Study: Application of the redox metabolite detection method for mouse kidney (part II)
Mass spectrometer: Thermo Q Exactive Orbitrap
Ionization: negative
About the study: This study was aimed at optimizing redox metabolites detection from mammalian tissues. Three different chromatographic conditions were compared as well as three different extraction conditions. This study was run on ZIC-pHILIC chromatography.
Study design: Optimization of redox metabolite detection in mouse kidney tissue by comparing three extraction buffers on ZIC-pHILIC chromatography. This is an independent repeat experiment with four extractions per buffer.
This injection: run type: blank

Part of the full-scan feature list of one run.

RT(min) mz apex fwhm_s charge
1.93 111.045 3.7e4 12 -
1.93 125.024 3.5e4 7 -
1.93 313.931 3.0e4 4 -
1.95 94.984 4.9e4 7 -
1.95 251.165 4.1e4 3 -
1.95 262.907 3.5e4 9 -
1.95 133.066 3.4e4 78 -
1.95 271.228 2.5e4 12 -
1.95 126.092 2.5e4 19 -
1.95 279.907 2.5e4 7 -
1.95 84.991 2.4e4 6 -
1.98 240.059 5.1e4 6 -
1.98 197.155 4.4e4 12 -
1.98 183.103 3.9e4 18 -
1.98 275.935 3.7e4 4 -
1.98 173.082 3.6e4 27 -
1.98 361.888 2.9e4 9 -
1.98 151.077 2.8e4 6 -
1.98 123.009 2.4e4 7 -
2.00 170.997 4.6e4 12 -
2.00 380.863 3.8e4 3 -
2.00 219.940 3.3e4 7 -
2.00 269.139 3.2e4 9 -
2.00 300.911 2.7e4 6 -
2.00 139.040 2.6e4 6 -
2.02 241.057 3.7e4 9 -
2.03 211.134 4.4e4 30 -
2.03 188.093 4.2e4 6 -
2.03 213.143 3.8e4 16 -
2.03 225.149 3.6e4 6 -
2.03 239.129 3.3e4 15 -
2.03 243.197 2.9e4 5 -
2.03 299.027 2.9e4 10 -
2.03 134.973 2.8e4 9 -
2.03 123.045 2.6e4 6 -
2.03 166.015 2.6e4 7 -
2.03 379.909 2.5e4 9 -
2.03 242.873 2.4e4 9 -
2.05 253.144 3.6e4 12 -
2.05 116.080 3.3e4 34 -
2.05 239.871 3.1e4 7 -
2.05 196.011 2.9e4 13 -
2.05 170.028 2.9e4 6 -
2.08 125.900 4.7e4 9 -
2.08 442.835 3.5e4 5 -
2.10 194.082 5.2e4 126 -
2.10 111.020 4.6e4 15 -
2.10 122.025 4.3e4 13 -
2.10 110.025 3.8e4 24 -
2.10 213.150 3.5e4 16 -
2.10 260.918 2.6e4 3 -
2.10 193.123 2.5e4 15 -
2.13 166.041 5.6e4 18 -
2.13 187.134 3.9e4 10 -
2.13 167.038 3.5e4 12 -
2.13 277.144 3.1e4 7 -
2.13 123.009 3.0e4 10 -
2.13 348.883 3.0e4 7 -
2.15 178.095 4.6e4 15 -
2.15 416.842 4.0e4 4 -
2.15 201.113 3.8e4 37 -
2.15 327.180 3.4e4 21 -
2.15 126.092 3.0e4 12 -
2.15 355.188 2.7e4 6 -
2.15 149.061 2.6e4 6 -
2.15 438.866 2.5e4 9 -
2.18 157.051 4.6e4 9 -
2.18 123.056 4.4e4 13 -
2.18 310.902 3.4e4 4 -
2.18 226.181 3.4e4 10 -
2.18 116.035 3.4e4 19 -
2.18 219.940 3.3e4 19 -
2.18 267.160 2.7e4 7 -
2.18 492.046 2.7e4 7 -
2.20 135.030 5.8e4 46 -
2.20 94.984 5.8e4 7 -
2.20 169.123 4.9e4 24 -
2.20 78.967 3.6e4 10 -
2.20 138.988 2.6e4 10 -
2.22 309.280 2.5e4 6 -
2.23 143.035 4.9e4 7 -
2.23 196.011 3.8e4 9 -
2.23 460.848 3.7e4 4 -
2.23 252.073 3.3e4 4 -
2.23 116.080 3.2e4 10 -
2.23 86.025 3.1e4 10 -
2.23 206.163 2.8e4 15 -
2.23 180.034 2.7e4 10 -
2.23 236.870 2.6e4 6 -
2.25 187.098 4.9e4 28 -
2.25 128.997 4.0e4 15 -
2.25 111.009 3.3e4 19 -
2.25 125.900 3.2e4 9 -
2.25 397.227 2.5e4 4 -
2.25 221.082 2.5e4 4 -
2.28 188.093 4.4e4 42 -
2.28 180.989 3.5e4 10 -
2.28 139.938 3.5e4 15 -
2.28 103.040 3.3e4 18 -
2.28 502.847 3.3e4 13 -
2.28 242.176 2.7e4 12 -
2.28 105.056 2.7e4 10 -
2.28 236.174 2.7e4 6 -
2.28 125.024 2.5e4 15 -
2.28 224.166 2.4e4 13 -
2.30 196.867 4.5e4 21 -
2.30 77.970 4.0e4 39 -
2.30 298.156 3.5e4 24 -
2.30 490.411 3.1e4 7 -
2.30 221.182 3.1e4 9 -
2.30 337.206 2.8e4 4 -
2.30 166.051 2.4e4 10 -
2.33 220.147 5.2e4 12 -
2.33 110.025 4.0e4 7 -
2.33 170.119 3.4e4 9 -
2.33 313.165 3.3e4 12 -
2.33 260.129 3.1e4 6 -
2.33 235.134 2.8e4 4 -
2.33 251.096 2.6e4 4 -
2.33 93.018 2.6e4 6 -
2.33 523.831 2.5e4 4 -
2.35 111.020 4.7e4 39 -
2.35 145.087 3.8e4 21 -
2.35 109.041 3.5e4 6 -
2.35 86.025 3.3e4 6 -
2.35 311.296 3.2e4 10 -
2.35 159.894 3.0e4 9 -
2.38 283.256 4.6e4 6 -
2.38 159.103 4.5e4 30 -
2.38 107.050 3.4e4 15 -
2.38 193.123 3.2e4 12 -
2.38 122.025 3.1e4 18 -
2.38 147.030 3.0e4 12 -
2.38 191.129 2.9e4 9 -
2.38 78.967 2.7e4 25 -
2.38 302.928 2.6e4 6 -
2.38 300.911 2.5e4 7 -
2.38 260.918 2.5e4 4 -
2.38 151.076 2.4e4 10 -
2.38 339.327 2.4e4 7 -
2.40 207.012 4.8e4 10 -
2.40 163.077 3.7e4 40 -
2.40 199.134 3.5e4 63 -
2.40 190.949 3.5e4 12 -
2.40 234.932 2.7e4 4 -
2.43 125.900 5.1e4 9 -
2.43 188.951 4.4e4 27 -
2.43 226.181 3.4e4 7 -
2.43 259.932 2.5e4 6 -
2.45 137.024 5.1e4 48 -
2.45 187.098 5.0e4 15 -
2.45 128.997 4.9e4 30 -
2.45 180.034 4.7e4 7 -
2.45 170.119 3.4e4 6 -
2.45 196.011 3.4e4 15 -
2.48 211.134 3.1e4 33 -
2.48 160.893 2.6e4 13 -
2.48 186.115 2.4e4 6 -
2.50 328.879 2.8e4 7 -
2.50 109.041 2.5e4 6 -
2.53 110.025 3.4e4 21 -
2.53 262.153 3.4e4 6 -
2.53 125.061 3.2e4 25 -
2.53 117.929 3.2e4 13 -
2.53 416.842 3.0e4 24 -
2.53 93.018 2.7e4 6 -
2.55 125.900 4.7e4 6 -
2.55 141.056 3.8e4 9 -
2.55 103.040 3.5e4 21 -
2.55 262.907 3.4e4 9 -
2.55 193.123 2.9e4 9 -
2.55 221.082 2.6e4 4 -
2.55 260.918 2.5e4 7 -
2.58 400.869 5.9e4 18 -
2.58 131.071 4.3e4 63 -
2.58 219.940 3.2e4 9 -
2.58 179.056 3.1e4 9 -
2.58 86.025 3.1e4 16 -
2.58 112.004 2.7e4 6 -
2.58 195.906 2.7e4 6 -
2.58 236.096 2.6e4 9 -
2.58 440.861 2.5e4 9 -
2.58 116.035 2.4e4 9 -
2.60 350.870 5.8e4 12 -
2.60 169.087 5.5e4 24 -
2.60 174.955 4.1e4 30 -
2.60 207.945 3.4e4 7 -
2.60 149.061 3.0e4 16 -
2.60 524.829 2.8e4 6 -
2.60 156.895 2.7e4 9 -
2.60 123.056 2.5e4 33 -
2.63 151.076 3.1e4 12 -
2.63 236.174 2.7e4 9 -
2.63 201.077 2.6e4 6 -
2.65 93.019 3.6e4 6 -
2.65 107.050 3.1e4 40 -
2.65 309.280 3.1e4 4 -
2.65 123.009 3.0e4 19 -
2.65 192.103 2.9e4 10 -
2.68 150.002 4.6e4 76 -
2.68 526.819 3.0e4 7 -
2.68 269.212 2.8e4 10 -
2.70 157.051 4.4e4 39 -
2.70 380.863 3.6e4 9 -
2.70 312.011 2.6e4 15 -
2.73 125.900 4.4e4 13 -
2.73 92.025 3.9e4 10 -
2.73 199.098 3.5e4 12 -
2.73 111.009 3.2e4 9 -
2.73 207.012 2.8e4 21 -
2.73 160.893 2.8e4 19 -
2.73 197.082 2.8e4 6 -
2.73 273.917 2.4e4 7 -
2.73 268.236 2.4e4 4 -
2.75 268.924 5.3e4 4 -
2.75 237.871 4.4e4 4 -
2.75 159.103 4.3e4 34 -
2.75 343.899 3.4e4 4 -
2.75 341.115 3.3e4 10 -
2.75 221.182 3.3e4 10 -
2.75 156.952 3.1e4 9 -
2.75 280.207 3.0e4 4 -
2.75 297.280 2.9e4 3 -
2.75 117.929 2.7e4 12 -
2.78 137.036 4.1e4 15 -
2.78 173.082 3.8e4 46 -
2.78 265.164 3.4e4 9 -
2.78 187.061 2.4e4 9 -
2.78 221.082 2.4e4 6 -
2.80 219.940 5.2e4 7 -
2.80 213.143 5.1e4 48 -
2.80 101.981 4.4e4 34 -
2.80 178.095 2.7e4 21 -
2.80 196.011 2.6e4 12 -
2.80 234.150 2.5e4 28 -
2.83 159.894 4.6e4 7 -
2.83 162.893 4.0e4 15 -
2.83 180.989 3.9e4 12 -
2.83 236.870 3.5e4 6 -
2.85 126.092 3.4e4 36 -
2.85 86.025 3.0e4 12 -
2.85 195.906 3.0e4 6 -
2.85 145.087 2.7e4 12 -
2.85 302.928 2.6e4 19 -
2.88 196.867 4.1e4 24 -
2.88 322.893 2.6e4 4 -
2.90 380.906 3.7e4 9 -
2.90 275.935 3.3e4 4 -
2.90 226.181 3.1e4 6 -
2.90 283.256 2.6e4 15 -
2.93 143.035 3.0e4 16 -
2.93 127.897 2.6e4 6 -
2.95 207.945 4.0e4 7 -
2.95 313.079 2.5e4 21 -
2.98 259.921 3.8e4 19 -
2.98 173.118 3.5e4 12 -
2.98 236.096 3.3e4 5 -
2.98 111.009 3.1e4 16 -
2.98 267.144 2.6e4 7 -
2.98 223.076 2.5e4 4 -
2.98 237.871 2.5e4 10 -
3.00 125.900 5.3e4 15 -
3.00 160.893 3.1e4 6 -
3.00 188.951 3.0e4 25 -
3.00 265.163 3.0e4 9 -
3.03 113.024 4.6e4 96 -
3.03 227.129 2.9e4 4 -
3.03 116.035 2.9e4 10 -
3.03 313.165 2.7e4 15 -
3.03 123.008 2.5e4 7 -
3.05 139.938 3.3e4 12 -
3.05 442.834 3.2e4 4 -
3.05 311.296 2.9e4 6 -
3.05 337.206 2.6e4 21 -
3.07 260.918 2.6e4 7 -
3.08 137.024 5.6e4 34 -
3.08 197.958 5.2e4 10 -
3.08 122.025 4.2e4 27 -
3.08 96.009 3.3e4 21 -
3.08 207.012 3.1e4 13 -
3.08 93.019 3.0e4 9 -
3.08 262.153 2.8e4 4 -
3.08 242.873 2.7e4 6 -
3.08 154.015 2.6e4 7 -
3.08 140.966 2.4e4 6 -
3.10 159.067 5.4e4 16 -
3.10 137.036 5.2e4 27 -
3.10 123.056 4.4e4 7 -
3.10 170.028 3.7e4 13 -
3.10 187.061 3.4e4 9 -
3.10 123.045 3.3e4 16 -
3.13 355.187 4.3e4 4 -
3.13 179.056 4.0e4 16 -
3.13 114.020 3.8e4 10 -
3.13 116.080 3.5e4 30 -
3.13 312.011 3.3e4 5 -
3.13 196.011 3.2e4 10 -
3.13 328.925 3.0e4 6 -
3.15 170.997 3.8e4 22 -
3.15 116.035 3.0e4 12 -
3.15 416.842 2.9e4 10 -
3.15 166.015 2.5e4 10 -
3.18 143.035 4.2e4 18 -
3.18 111.045 3.6e4 45 -
3.18 77.970 3.5e4 24 -
3.18 277.144 2.8e4 7 -
3.20 239.129 3.2e4 15 -
3.20 93.018 3.2e4 13 -
3.20 169.135 3.1e4 7 -
3.20 242.176 2.6e4 4 -
3.23 86.025 3.1e4 9 -
3.23 235.182 2.5e4 7 -
3.23 221.082 2.5e4 9 -
3.25 162.894 2.5e4 7 -
3.25 109.041 2.4e4 7 -
3.28 223.134 4.1e4 19 -
3.28 234.158 3.7e4 7 -
3.28 122.025 3.4e4 27 -
3.28 254.907 3.1e4 4 -
3.28 149.061 2.9e4 6 -
3.28 234.932 2.5e4 7 -
3.28 236.174 2.5e4 7 -
3.28 300.911 2.5e4 12 -
3.28 233.924 2.5e4 4 -
3.30 196.867 4.1e4 34 -
3.30 328.879 3.2e4 19 -
3.30 107.050 3.1e4 16 -
3.30 111.009 3.0e4 7 -
3.30 160.893 2.8e4 7 -
3.30 154.015 2.8e4 9 -
3.30 156.952 2.5e4 9 -
3.30 197.082 2.5e4 7 -
3.30 123.009 2.5e4 12 -
3.30 184.938 2.4e4 7 -
3.33 125.900 4.1e4 6 -
3.33 88.988 3.6e4 22 -
3.33 502.847 3.5e4 7 -
3.33 178.096 3.4e4 15 -
3.33 163.077 3.2e4 21 -
3.33 139.938 2.9e4 7 -
3.33 141.056 2.9e4 10 -
3.33 180.034 2.4e4 9 -
3.35 169.123 4.2e4 33 -
3.35 196.011 3.9e4 10 -
3.35 260.129 2.7e4 9 -
3.35 277.931 2.6e4 9 -
3.35 221.082 2.4e4 4 -
3.38 91.040 4.8e4 34 -
3.38 358.881 4.6e4 21 -
3.38 92.025 3.2e4 12 -
3.38 211.134 3.1e4 30 -
3.38 313.079 2.6e4 7 -
3.38 226.181 2.4e4 7 -
3.40 103.040 4.4e4 10 -
3.40 234.150 3.3e4 7 -
3.40 207.012 3.0e4 27 -
3.40 162.894 2.6e4 19 -
3.43 100.961 5.1e4 43 -
3.45 166.023 4.9e4 54 -
3.45 197.958 4.3e4 6 -
3.45 77.970 4.1e4 30 -
3.45 131.071 4.0e4 28 -
3.45 180.989 3.4e4 9 -
3.45 133.066 2.9e4 19 -
3.48 169.087 5.7e4 25 -
3.48 237.871 3.6e4 6 -
3.48 112.004 2.7e4 7 -
3.48 305.082 2.4e4 10 -
3.50 312.011 3.3e4 7 -
3.50 96.009 2.7e4 6 -
3.50 139.077 2.5e4 13 -
3.53 159.066 4.9e4 85 -
3.53 127.040 4.4e4 27 -
3.53 153.092 4.0e4 28 -
3.53 72.993 3.8e4 39 -
3.53 156.955 2.9e4 25 -
3.53 149.061 2.8e4 10 -
3.53 322.893 2.7e4 7 -
3.53 127.897 2.6e4 18 -
3.53 526.820 2.5e4 6 -
3.53 206.163 2.4e4 6 -
3.55 188.093 3.9e4 34 -
3.55 353.201 3.8e4 4 -
3.55 143.035 3.1e4 22 -
3.55 464.862 2.6e4 9 -
3.55 126.020 2.5e4 7 -
3.58 201.113 3.3e4 18 -
3.58 196.011 3.2e4 10 -
3.58 78.967 2.9e4 16 -
3.58 99.009 2.9e4 10 -
3.60 199.098 4.3e4 63 -
3.60 275.935 3.6e4 19 -
3.60 207.945 3.3e4 42 -
3.60 314.887 3.2e4 4 -
3.60 187.098 3.2e4 7 -
3.60 234.932 2.8e4 10 -
3.60 236.125 2.4e4 13 -
3.63 146.025 5.6e4 165 -
3.63 524.829 3.6e4 18 -
3.63 86.025 3.3e4 9 -
